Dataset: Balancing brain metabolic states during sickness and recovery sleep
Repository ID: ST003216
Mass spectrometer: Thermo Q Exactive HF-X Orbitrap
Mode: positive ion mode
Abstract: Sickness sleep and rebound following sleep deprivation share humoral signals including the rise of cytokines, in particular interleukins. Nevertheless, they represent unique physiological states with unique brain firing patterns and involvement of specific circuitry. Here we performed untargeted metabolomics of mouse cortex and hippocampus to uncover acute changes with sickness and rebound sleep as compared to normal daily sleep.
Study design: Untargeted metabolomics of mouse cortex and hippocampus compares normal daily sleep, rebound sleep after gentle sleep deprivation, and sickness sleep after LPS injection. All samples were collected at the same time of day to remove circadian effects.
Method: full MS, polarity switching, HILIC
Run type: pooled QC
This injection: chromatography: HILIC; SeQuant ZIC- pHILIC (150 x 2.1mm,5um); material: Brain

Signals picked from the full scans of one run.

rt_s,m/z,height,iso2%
596,212.0996,6.2e5,-
596,706.1013,3.8e5,-
597,545.9862,1.9e6,-
597,247.1285,1.4e6,-
597,164.0082,1.2e6,-
597,687.0049,4.2e5,-
597,299.9694,4.0e5,-
597,221.0766,4.0e5,-
597,448.0093,3.2e5,-
598,379.9357,5.7e5,-
598,459.0085,5.2e5,-
598,643.9627,3.0e5,-
598,482.9541,2.7e5,-
598,486.9841,2.7e5,-
599,502.9441,3.0e6,-
599,372.0449,2.7e5,-
600,135.1015,2.6e6,-
600,88.1120,1.2e6,-
600,317.9899,1.0e6,-
600,212.0892,6.4e5,-
600,130.0862,3.2e5,-
600,240.0029,3.2e5,-
600,142.0221,3.0e5,-
601,459.9020,5.3e6,3
601,443.9422,5.2e5,-
601,248.0874,3.7e5,-
602,114.0661,5.0e6,-
602,140.0107,4.7e6,-
602,116.0106,1.8e6,-
602,335.0732,1.6e6,-
602,465.0776,5.0e5,-
602,439.9122,3.5e5,-
602,399.9038,3.4e5,-
604,338.0759,3.4e6,-
604,97.0284,1.4e6,-
604,181.0705,5.3e5,-
604,514.8369,5.0e5,-
604,433.8864,4.9e5,-
604,636.7591,4.2e5,-
604,679.8009,3.9e5,-
